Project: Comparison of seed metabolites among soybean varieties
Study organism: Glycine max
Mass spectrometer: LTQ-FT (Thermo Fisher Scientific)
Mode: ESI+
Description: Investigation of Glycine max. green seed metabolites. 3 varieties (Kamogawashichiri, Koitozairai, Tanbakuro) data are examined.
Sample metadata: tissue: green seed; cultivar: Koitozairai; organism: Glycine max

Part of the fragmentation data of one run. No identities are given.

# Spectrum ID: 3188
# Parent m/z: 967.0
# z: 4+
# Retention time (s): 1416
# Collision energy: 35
m/z (Th), int
904.4, 0.116
905.3, 0.119
913.2, 0.231
919.9, 0.975
920.8, 0.174
922.7, 0.113
926.3, 0.123
934.4, 0.333
937.5, 0.190
941.7, 0.916
951.1, 0.662
1154.0, 0.187
1154.9, 0.177
1160.9, 0.147
1169.9, 0.118
1177.9, 0.147
1182.5, 0.116
1183.5, 0.169
1184.3, 0.166
1193.4, 0.163
1194.2, 0.120
1195.4, 0.167
1201.3, 0.346
1202.2, 0.208
1206.5, 0.483
1207.5, 0.207
1210.5, 0.144
1215.9, 1.000
1216.8, 0.883
1217.9, 0.178
1234.9, 0.119
1239.0, 0.163
1249.1, 0.139
1250.2, 0.157
1255.2, 0.901
1256.1, 0.404
$$$$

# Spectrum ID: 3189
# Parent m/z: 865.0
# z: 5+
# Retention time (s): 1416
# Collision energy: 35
m/z (Th), int
965.9, 0.092
966.6, 1.000
$$$$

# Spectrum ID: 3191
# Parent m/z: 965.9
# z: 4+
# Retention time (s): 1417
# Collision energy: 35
m/z (Th), int
895.2, 0.155
912.3, 0.156
913.3, 0.148
916.3, 0.177
920.1, 0.846
921.1, 0.121
926.3, 0.117
934.6, 0.219
941.5, 0.493
950.8, 0.461
951.8, 0.131
1144.6, 0.183
1145.5, 0.118
1153.7, 0.259
1174.3, 0.113
1183.9, 0.116
1194.1, 0.120
1197.3, 0.132
1201.4, 0.206
1206.5, 0.472
1207.6, 0.116
1211.1, 0.191
1215.9, 1.000
1216.8, 0.469
1217.6, 0.174
1222.6, 0.191
1234.6, 0.208
1238.7, 0.119
1239.9, 0.150
1240.8, 0.113
1245.6, 0.210
1249.1, 0.254
1250.2, 0.204
1254.8, 0.728
1255.7, 0.480
1257.0, 0.133
$$$$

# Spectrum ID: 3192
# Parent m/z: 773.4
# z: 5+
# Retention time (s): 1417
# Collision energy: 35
m/z (Th), int
753.7, 0.097
905.1, 0.045
929.6, 0.128
930.3, 0.105
938.1, 0.040
941.9, 1.000
$$$$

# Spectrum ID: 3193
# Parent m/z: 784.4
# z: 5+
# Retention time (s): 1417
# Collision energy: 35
m/z (Th), int
765.3, 0.054
943.9, 0.189
944.7, 0.068
952.7, 0.041
955.5, 0.117
956.2, 1.000
$$$$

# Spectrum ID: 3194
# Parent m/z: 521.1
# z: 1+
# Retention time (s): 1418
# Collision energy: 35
m/z (Th), int
195.0, 0.151
271.1, 0.644
272.4, 0.145
273.2, 1.000
274.2, 0.066
297.1, 0.266
315.2, 0.438
339.1, 0.237
381.2, 0.335
382.4, 0.049
383.2, 0.129
467.1, 0.068
485.1, 0.394
486.2, 0.061
503.1, 0.706
504.1, 0.096
$$$$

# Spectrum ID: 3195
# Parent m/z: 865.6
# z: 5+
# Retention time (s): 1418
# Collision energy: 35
m/z (Th), int
966.6, 1.000
$$$$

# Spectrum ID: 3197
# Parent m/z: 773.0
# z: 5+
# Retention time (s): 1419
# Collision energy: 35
m/z (Th), int
753.7, 0.057
904.9, 0.048
929.6, 0.139
930.5, 0.088
934.7, 0.040
937.6, 0.060
941.8, 1.000
$$$$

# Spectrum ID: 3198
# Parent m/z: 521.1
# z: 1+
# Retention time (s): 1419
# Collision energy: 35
m/z (Th), int
195.1, 0.129
271.1, 0.437
272.2, 0.111
273.2, 1.000
274.3, 0.055
297.2, 0.258
315.2, 0.430
339.1, 0.232
381.1, 0.324
382.3, 0.042
383.2, 0.120
467.0, 0.049
485.1, 0.398
486.2, 0.051
503.1, 0.694
504.1, 0.089
$$$$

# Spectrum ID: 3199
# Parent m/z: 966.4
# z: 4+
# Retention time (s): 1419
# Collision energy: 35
m/z (Th), int
894.8, 0.136
905.0, 0.130
905.8, 0.099
912.5, 0.202
920.0, 0.608
920.9, 0.150
926.6, 0.093
929.4, 0.100
934.7, 0.133
937.3, 0.185
941.4, 0.530
942.2, 0.217
944.0, 0.097
951.0, 0.375
1154.3, 0.266
1168.1, 0.090
1182.9, 0.189
1184.0, 0.093
1191.5, 0.095
1193.8, 0.130
1200.9, 0.152
1201.6, 0.104
1206.0, 0.108
1206.9, 0.326
1207.9, 0.158
1216.2, 1.000
1217.1, 0.323
1217.8, 0.094
1223.7, 0.100
1239.7, 0.098
1245.5, 0.094
1249.0, 0.094
1250.5, 0.121
1254.8, 0.260
1255.6, 0.451
1256.7, 0.088
$$$$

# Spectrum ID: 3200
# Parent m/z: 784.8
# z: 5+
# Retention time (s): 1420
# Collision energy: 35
m/z (Th), int
764.9, 0.075
938.0, 0.041
943.9, 0.227
944.8, 0.083
951.3, 0.048
952.3, 0.071
955.5, 0.109
956.2, 1.000
$$$$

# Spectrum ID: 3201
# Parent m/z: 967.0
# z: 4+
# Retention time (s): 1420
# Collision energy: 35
m/z (Th), int
895.4, 0.092
904.3, 0.131
912.4, 0.163
913.3, 0.152
915.4, 0.105
917.3, 0.087
920.1, 1.000
922.4, 0.086
929.9, 0.205
934.7, 0.178
937.5, 0.108
941.4, 0.411
942.2, 0.238
943.8, 0.179
946.1, 0.132
950.9, 0.215
1099.0, 0.089
1153.4, 0.153
1154.1, 0.206
1173.1, 0.130
1182.5, 0.096
1184.0, 0.091
1201.2, 0.157
1202.1, 0.091
1206.5, 0.207
1207.4, 0.109
1215.8, 0.618
1216.4, 0.647
1217.2, 0.206
1218.1, 0.110
1239.5, 0.148
1246.2, 0.125
1249.3, 0.202
1254.9, 0.396
1255.5, 0.227
1256.1, 0.323
$$$$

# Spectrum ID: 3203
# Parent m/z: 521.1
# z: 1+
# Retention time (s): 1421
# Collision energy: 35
m/z (Th), int
195.1, 0.116
271.1, 0.471
272.2, 0.094
273.2, 1.000
274.2, 0.052
297.1, 0.246
315.2, 0.458
339.2, 0.199
381.2, 0.313
383.1, 0.107
467.1, 0.046
485.1, 0.374
503.1, 0.730
504.3, 0.073
$$$$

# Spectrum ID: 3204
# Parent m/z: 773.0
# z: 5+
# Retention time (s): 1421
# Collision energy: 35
m/z (Th), int
753.7, 0.146
895.2, 0.042
905.2, 0.055
905.9, 0.048
924.2, 0.051
929.6, 0.214
930.3, 0.153
934.5, 0.074
937.2, 0.060
938.2, 0.192
941.5, 0.929
942.2, 1.000
$$$$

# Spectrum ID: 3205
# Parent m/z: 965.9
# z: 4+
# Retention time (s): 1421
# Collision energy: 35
m/z (Th), int
881.3, 0.132
895.0, 0.201
904.3, 0.139
905.3, 0.183
908.6, 0.116
915.0, 0.128
919.8, 0.273
920.5, 0.430
934.5, 0.195
936.9, 0.265
938.2, 0.126
941.2, 0.253
941.9, 0.301
950.7, 0.318
951.6, 0.319
1132.9, 0.267
1154.1, 0.130
1165.4, 0.136
1170.1, 0.155
1177.0, 0.174
1183.1, 0.311
1184.1, 0.156
1193.4, 0.328
1201.0, 0.314
1206.1, 0.226
1206.8, 0.222
1210.1, 0.130
1215.9, 1.000
1216.7, 0.438
1234.0, 0.157
1239.5, 0.239
1241.0, 0.123
1246.1, 0.225
1249.4, 0.110
1255.0, 0.803
1256.0, 0.226
$$$$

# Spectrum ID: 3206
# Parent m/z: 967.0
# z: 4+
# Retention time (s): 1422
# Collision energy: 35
m/z (Th), int
900.9, 0.107
902.9, 0.116
904.1, 0.184
904.8, 0.220
912.1, 0.118
919.8, 0.597
920.5, 0.613
930.3, 0.119
934.6, 0.243
936.8, 0.115
937.5, 0.148
938.2, 0.107
941.3, 0.685
942.3, 0.248
944.2, 0.154
950.9, 0.465
951.8, 0.117
1153.9, 0.221
1154.9, 0.258
1170.1, 0.115
1182.7, 0.157
1183.6, 0.196
1193.4, 0.187
1201.1, 0.147
1206.6, 0.218
1207.5, 0.299
1210.2, 0.137
1215.8, 0.760
1216.5, 1.000
1217.3, 0.162
1239.2, 0.157
1244.9, 0.175
1245.7, 0.126
1249.0, 0.131
1255.1, 0.526
1256.1, 0.167
$$$$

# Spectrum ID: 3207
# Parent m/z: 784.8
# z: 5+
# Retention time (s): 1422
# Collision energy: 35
m/z (Th), int
765.1, 0.099
919.3, 0.046
938.5, 0.045
943.9, 0.135
944.7, 0.091
949.0, 0.043
951.6, 0.049
953.0, 0.043
955.6, 0.177
956.3, 1.000
$$$$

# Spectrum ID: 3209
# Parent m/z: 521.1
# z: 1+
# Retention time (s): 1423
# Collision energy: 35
m/z (Th), int
195.0, 0.123
271.1, 0.759
272.3, 0.145
273.1, 1.000
274.2, 0.061
297.2, 0.272
315.1, 0.416
316.3, 0.053
339.1, 0.220
381.2, 0.379
382.1, 0.048
383.1, 0.105
485.1, 0.367
486.2, 0.050
503.1, 0.649
504.1, 0.106
$$$$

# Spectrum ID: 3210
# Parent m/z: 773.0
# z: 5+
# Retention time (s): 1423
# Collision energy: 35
m/z (Th), int
753.8, 0.114
905.1, 0.087
924.0, 0.052
930.0, 0.352
934.8, 0.071
937.2, 0.046
938.1, 0.097
939.2, 0.042
941.4, 0.722
942.2, 1.000
$$$$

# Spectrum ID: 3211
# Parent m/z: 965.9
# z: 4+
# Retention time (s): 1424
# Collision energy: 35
m/z (Th), int
895.2, 0.112
908.9, 0.112
912.7, 0.154
913.6, 0.136
915.7, 0.114
919.7, 0.443
920.4, 0.347
921.1, 0.112
922.6, 0.186
934.3, 0.140
938.3, 0.113
941.5, 0.655
942.6, 0.219
943.9, 0.158
951.1, 0.478
1108.3, 0.159
1154.1, 0.190
1154.7, 0.135
1161.0, 0.172
1169.2, 0.111
1173.6, 0.207
1183.5, 0.240
1193.5, 0.151
1202.0, 0.212
1206.7, 0.350
1207.6, 0.154
1209.2, 0.153
1210.8, 0.143
1216.0, 1.000
1216.8, 0.713
1217.6, 0.171
1239.6, 0.177
1245.8, 0.167
1249.3, 0.197
1255.1, 0.665
1255.9, 0.393
$$$$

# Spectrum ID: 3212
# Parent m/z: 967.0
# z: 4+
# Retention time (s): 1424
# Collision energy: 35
m/z (Th), int
894.9, 0.158
895.8, 0.084
904.3, 0.165
905.3, 0.119
911.3, 0.099
915.7, 0.115
919.9, 0.769
920.6, 0.302
929.6, 0.110
930.5, 0.104
934.5, 0.150
941.4, 0.275
942.1, 0.233
950.9, 0.393
1098.0, 0.086
1154.0, 0.239
1155.0, 0.155
1158.8, 0.088
1167.8, 0.074
1171.5, 0.077
1173.4, 0.073
1183.5, 0.120
1201.8, 0.123
1205.9, 0.164
1206.9, 0.298
1207.8, 0.115
1210.9, 0.093
1216.1, 1.000
1217.0, 0.271
1222.6, 0.120
1224.9, 0.071
1239.0, 0.120
1240.2, 0.107
1249.6, 0.228
1254.9, 0.436
1255.7, 0.341
$$$$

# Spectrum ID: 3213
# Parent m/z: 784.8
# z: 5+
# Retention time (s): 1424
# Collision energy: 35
m/z (Th), int
765.1, 0.101
919.2, 0.052
943.9, 0.238
944.8, 0.045
948.8, 0.056
951.5, 0.057
952.4, 0.050
955.9, 1.000
956.8, 0.367
$$$$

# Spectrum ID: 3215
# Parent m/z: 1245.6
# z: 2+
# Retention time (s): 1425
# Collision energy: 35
m/z (Th), int
407.4, 0.079
409.3, 0.046
419.4, 0.328
437.2, 0.562
455.4, 0.256
563.2, 0.069
577.5, 0.065
581.2, 0.147
595.3, 0.497
598.6, 0.063
612.5, 0.061
613.2, 0.280
631.2, 0.461
649.2, 0.046
739.2, 0.118
756.9, 0.146
774.9, 0.481
775.6, 0.048
777.1, 0.088
793.2, 0.484
811.2, 0.222
921.0, 0.107
937.0, 1.000
939.1, 0.201
980.4, 0.041
1082.8, 0.153
1083.4, 0.101
1098.9, 0.241
1163.7, 0.049
1288.3, 0.307
1289.2, 0.146
$$$$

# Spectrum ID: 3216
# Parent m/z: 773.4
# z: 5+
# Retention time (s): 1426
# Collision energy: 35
m/z (Th), int
753.7, 0.085
929.3, 0.070
930.0, 0.171
934.6, 0.046
941.9, 1.000
$$$$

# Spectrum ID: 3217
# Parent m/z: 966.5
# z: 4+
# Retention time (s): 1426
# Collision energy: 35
m/z (Th), int
887.9, 0.181
904.3, 0.259
908.3, 0.133
913.2, 0.271
919.8, 0.766
920.7, 0.310
935.0, 0.127
937.8, 0.120
938.5, 0.143
941.8, 0.403
944.4, 0.112
948.9, 0.125
950.3, 0.156
951.3, 0.364
1131.8, 0.093
1154.1, 0.298
1155.0, 0.145
1161.1, 0.134
1170.9, 0.180
1178.0, 0.093
1183.0, 0.167
1184.0, 0.222
1192.2, 0.109
1193.1, 0.095
1200.6, 0.108
1201.6, 0.280
1205.9, 0.270
1207.6, 0.388
1211.4, 0.131
1216.0, 1.000
1216.8, 0.660
1239.6, 0.101
1250.0, 0.125
1254.7, 0.399
1255.5, 0.553
1256.2, 0.217
$$$$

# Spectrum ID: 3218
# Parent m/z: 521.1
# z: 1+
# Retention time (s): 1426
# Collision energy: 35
m/z (Th), int
195.1, 0.041
271.1, 1.000
272.2, 0.177
273.2, 0.440
297.2, 0.083
315.1, 0.155
339.1, 0.077
381.1, 0.112
383.2, 0.047
485.1, 0.125
503.1, 0.229
$$$$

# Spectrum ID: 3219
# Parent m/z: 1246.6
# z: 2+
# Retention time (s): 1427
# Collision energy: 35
m/z (Th), int
407.3, 0.074
419.4, 0.248
437.3, 0.542
438.4, 0.062
455.2, 0.168
581.2, 0.184
595.3, 0.430
596.4, 0.094
599.1, 0.144
601.2, 0.054
613.1, 0.277
630.7, 0.170
631.3, 0.304
632.2, 0.071
739.2, 0.242
745.2, 0.065
756.7, 0.102
775.1, 0.469
776.2, 0.142
793.1, 0.464
794.2, 0.127
811.1, 0.176
812.1, 0.049
921.3, 0.052
936.5, 0.062
937.2, 1.000
938.3, 0.266
939.1, 0.255
957.1, 0.071
1082.6, 0.114
1083.2, 0.162
1084.1, 0.072
1099.2, 0.396
1288.4, 0.083
1289.7, 0.056
1391.2, 0.045
$$$$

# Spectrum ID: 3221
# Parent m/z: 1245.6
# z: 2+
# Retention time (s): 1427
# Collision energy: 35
m/z (Th), int
419.4, 0.319
437.4, 0.544
455.2, 0.216
577.3, 0.061
581.2, 0.173
594.8, 0.091
595.5, 0.463
599.2, 0.157
601.0, 0.050
613.2, 0.263
630.6, 0.130
631.2, 0.466
738.9, 0.062
745.2, 0.043
757.0, 0.209
775.0, 0.580
793.2, 0.525
811.2, 0.225
920.9, 0.051
937.1, 1.000
939.0, 0.185
957.1, 0.121
1082.9, 0.347
1099.2, 0.405
1288.0, 0.136
1288.8, 0.327
1289.8, 0.116
1390.6, 0.041
$$$$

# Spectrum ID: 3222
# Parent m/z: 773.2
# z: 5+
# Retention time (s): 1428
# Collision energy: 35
m/z (Th), int
753.8, 0.094
929.4, 0.057
930.0, 0.135
937.9, 0.057
938.6, 0.043
941.9, 1.000
$$$$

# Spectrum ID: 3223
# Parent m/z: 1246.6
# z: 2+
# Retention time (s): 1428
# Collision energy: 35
m/z (Th), int
419.3, 0.287
436.8, 0.050
437.5, 0.550
438.5, 0.086
455.4, 0.159
577.4, 0.059
581.2, 0.129
595.3, 0.334
599.1, 0.097
601.3, 0.064
612.7, 0.055
613.3, 0.165
631.1, 0.533
632.2, 0.071
739.1, 0.172
740.0, 0.048
757.0, 0.173
761.1, 0.046
775.0, 0.613
776.1, 0.082
777.0, 0.053
793.1, 0.527
794.2, 0.101
811.1, 0.200
921.2, 0.091
937.1, 1.000
938.2, 0.195
939.0, 0.274
940.0, 0.053
957.1, 0.064
1083.1, 0.327
1084.2, 0.059
1099.1, 0.355
1100.3, 0.052
1164.1, 0.071
1289.6, 0.043
$$$$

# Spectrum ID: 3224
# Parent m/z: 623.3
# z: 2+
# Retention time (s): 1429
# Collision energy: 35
m/z (Th), int
282.0, 0.076
291.1, 0.051
300.0, 0.054
305.2, 0.043
309.0, 0.057
372.1, 0.089
379.0, 0.192
381.2, 0.062
387.9, 0.109
395.4, 0.048
397.0, 0.220
411.3, 0.056
434.0, 0.044
437.4, 0.060
454.1, 0.042
455.4, 0.079
459.9, 0.231
460.8, 0.197
469.1, 1.000
470.1, 0.095
542.0, 0.239
550.1, 0.328
581.1, 0.059
599.3, 0.240
600.5, 0.044
607.5, 0.163
631.2, 0.054
761.1, 0.169
775.1, 0.273
795.1, 0.053
811.2, 0.173
937.2, 0.510
956.9, 0.058
$$$$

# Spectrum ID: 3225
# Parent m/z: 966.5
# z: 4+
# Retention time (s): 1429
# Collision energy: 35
m/z (Th), int
895.0, 0.104
909.0, 0.084
912.8, 0.092
913.4, 0.157
916.4, 0.126
919.6, 0.282
920.3, 0.629
923.2, 0.094
933.5, 0.168
934.3, 0.076
934.9, 0.120
941.7, 0.470
942.7, 0.168
944.5, 0.131
950.9, 0.413
951.7, 0.077
1144.6, 0.099
1153.2, 0.079
1153.9, 0.207
1154.8, 0.149
1168.9, 0.085
1182.8, 0.123
1200.9, 0.095
1201.7, 0.267
1205.6, 0.081
1206.8, 0.197
1210.4, 0.083
1216.1, 1.000
1216.9, 0.225
1217.6, 0.154
1226.1, 0.077
1240.5, 0.099
1245.7, 0.187
1250.3, 0.110
1255.0, 0.579
1255.9, 0.286
$$$$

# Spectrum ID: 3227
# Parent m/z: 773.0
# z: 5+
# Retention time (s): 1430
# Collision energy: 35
m/z (Th), int
753.7, 0.138
905.2, 0.098
923.9, 0.070
929.6, 0.190
930.2, 0.141
934.9, 0.073
937.9, 0.061
938.8, 0.067
941.5, 1.000
942.3, 0.637
$$$$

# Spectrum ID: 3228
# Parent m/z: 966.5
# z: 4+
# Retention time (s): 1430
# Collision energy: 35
m/z (Th), int
894.6, 0.211
904.7, 0.224
912.7, 0.176
915.3, 0.218
916.7, 0.114
919.5, 0.210
920.3, 0.647
926.5, 0.094
937.5, 0.113
938.3, 0.097
941.6, 0.832
942.4, 0.099
946.6, 0.092
950.6, 0.175
951.3, 0.155
1144.6, 0.114
1154.4, 0.240
1160.5, 0.085
1178.3, 0.118
1184.0, 0.113
1185.0, 0.100
1186.8, 0.088
1192.8, 0.099
1195.8, 0.159
1201.1, 0.157
1207.9, 0.189
1210.6, 0.199
1211.9, 0.088
1216.1, 1.000
1216.9, 0.396
1217.7, 0.102
1239.3, 0.161
1245.8, 0.105
1249.1, 0.117
1254.8, 0.381
1255.7, 0.232
$$$$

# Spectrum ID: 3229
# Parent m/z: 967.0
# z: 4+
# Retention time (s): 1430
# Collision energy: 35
m/z (Th), int
895.1, 0.135
905.2, 0.180
912.5, 0.199
915.7, 0.143
919.9, 0.925
930.4, 0.232
934.9, 0.195
938.0, 0.224
941.4, 0.642
942.4, 0.117
943.8, 0.204
946.5, 0.138
950.4, 0.274
951.2, 0.184
1144.3, 0.127
1153.5, 0.126
1154.3, 0.189
1155.0, 0.117
1161.8, 0.112
1170.7, 0.115
1182.6, 0.114
1183.6, 0.169
1192.8, 0.254
1201.3, 0.358
1205.8, 0.174
1206.7, 0.202
1207.5, 0.178
1216.0, 1.000
1216.8, 0.529
1217.8, 0.215
1230.2, 0.115
1239.5, 0.213
1246.4, 0.163
1248.8, 0.111
1255.1, 0.889
1256.1, 0.136
$$$$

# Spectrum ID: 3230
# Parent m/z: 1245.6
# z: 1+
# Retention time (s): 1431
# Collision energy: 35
m/z (Th), int
407.3, 0.078
419.5, 0.435
437.3, 0.627
453.2, 0.064
455.3, 0.313
471.1, 0.092
577.4, 0.099
578.7, 0.073
581.3, 0.227
583.4, 0.091
595.1, 0.537
599.1, 0.126
600.8, 0.069
612.5, 0.079
613.2, 0.244
631.1, 0.632
738.4, 0.105
739.4, 0.218
756.9, 0.178
775.1, 0.731
793.0, 0.668
811.2, 0.107
906.3, 0.164
936.6, 0.105
937.2, 1.000
939.2, 0.205
981.7, 0.130
983.1, 0.072
1035.7, 0.134
1063.0, 0.077
1083.0, 0.247
1099.2, 0.351
1100.7, 0.086
1166.9, 0.099
1208.7, 0.100
1221.1, 0.071
$$$$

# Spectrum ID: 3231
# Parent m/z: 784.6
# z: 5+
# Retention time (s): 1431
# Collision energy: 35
m/z (Th), int
764.8, 0.067
765.7, 0.054
919.1, 0.041
944.0, 0.223
944.8, 0.066
948.8, 0.057
951.5, 0.056
952.3, 0.050
955.9, 1.000
956.6, 0.427
$$$$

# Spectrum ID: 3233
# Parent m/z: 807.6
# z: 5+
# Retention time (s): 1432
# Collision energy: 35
m/z (Th), int
787.6, 0.064
947.4, 0.046
972.2, 0.197
973.1, 0.083
976.1, 0.218
977.0, 0.147
984.4, 1.000
$$$$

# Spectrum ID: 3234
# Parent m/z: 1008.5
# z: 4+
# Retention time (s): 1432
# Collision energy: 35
m/z (Th), int
934.0, 0.146
950.5, 0.193
952.1, 0.139
955.5, 0.274
956.4, 0.161
957.7, 0.294
962.3, 0.881
963.1, 0.346
971.9, 0.168
973.2, 0.226
976.3, 0.291
977.2, 0.165
979.4, 0.162
980.0, 0.262
980.9, 0.134
983.9, 0.297
984.6, 0.505
1170.5, 0.163
1201.5, 0.174
1206.6, 0.367
1207.6, 0.157
1210.4, 0.267
1215.6, 0.275
1216.2, 1.000
1217.1, 0.358
1248.7, 0.201
1250.4, 0.314
1262.6, 0.157
1286.6, 0.140
1296.7, 0.158
1301.1, 0.207
1302.0, 0.218
1307.5, 0.229
1311.5, 0.533
1312.3, 0.912
1313.3, 0.200
$$$$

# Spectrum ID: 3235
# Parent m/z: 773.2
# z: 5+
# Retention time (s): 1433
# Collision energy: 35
m/z (Th), int
753.5, 0.062
905.0, 0.053
929.7, 0.197
930.4, 0.083
934.4, 0.053
937.6, 0.041
938.4, 0.093
941.3, 0.257
942.0, 1.000
$$$$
